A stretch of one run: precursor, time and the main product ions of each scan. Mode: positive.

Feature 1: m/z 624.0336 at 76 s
mz,intensity
622.0286,999
540.0064,124
477.9873,102
393.9681,94
413.9771,53

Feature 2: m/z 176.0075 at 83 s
mz,intensity
116.0048,999
146.0076,672
137.0013,232
125.0102,121
107.0007,111
148.0004,92
117.0015,79
107.9941,48
140.0094,45
120.0010,44
147.0022,43
97.9955,41

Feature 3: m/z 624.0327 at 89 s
mz,intensity
622.0278,999
540.0066,186
269.9343,81
393.9667,80
477.9894,73
413.9718,70
624.0337,63
558.0184,61
475.9974,54
309.9490,53
291.9379,46
351.9632,46
274.9293,40

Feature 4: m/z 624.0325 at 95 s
mz,intensity
622.0298,999
540.0042,120
558.0192,80
393.9685,65
413.9793,56
455.9918,55
475.9900,53
477.9867,53

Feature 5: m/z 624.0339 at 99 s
mz,intensity
622.0294,999
540.0084,139
455.9873,79
351.9644,73
558.0121,72
393.9672,71
477.9879,70
413.9742,64
415.9743,63
621.8967,56
226.9749,40

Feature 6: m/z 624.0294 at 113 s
mz,intensity
622.0275,999
540.0069,181
455.9845,154
477.9917,108
475.9940,101
290.9258,78
415.9757,73
393.9711,66
351.9601,65
331.9537,63
558.0124,61
413.9736,56
226.9780,43

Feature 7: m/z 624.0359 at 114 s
mz,intensity
622.0279,999
393.9722,116
540.0096,108
413.9750,92
558.0112,79
475.9915,60
624.0276,52
455.9885,49
477.9912,46
185.9492,43

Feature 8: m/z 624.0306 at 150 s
mz,intensity
622.0287,999
540.0038,137
331.9518,96
477.9838,86
558.0201,54
475.9934,51
353.9529,50

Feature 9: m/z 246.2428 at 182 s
mz,intensity
127.1109,999
155.1056,736
197.1189,698
246.2393,655
109.1019,612
163.1138,497
210.1576,411
191.1419,397
156.0910,354
226.2196,349
211.1344,311
151.1134,306
105.0723,301
187.1183,301

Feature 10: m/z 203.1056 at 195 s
mz,intensity
203.1046,999

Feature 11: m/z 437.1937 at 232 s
mz,intensity
437.1927,999
303.1153,28

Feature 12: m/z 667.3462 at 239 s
mz,intensity
345.1678,999
346.1722,196
437.1918,103
347.1781,82
347.2141,63
191.1059,57
205.0865,53
359.1812,50

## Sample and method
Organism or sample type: Cyanobacteria
Mass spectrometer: maXis
Study: Cyanobacteria Plate 32 33 34
Tags: cyanobacterial extracts
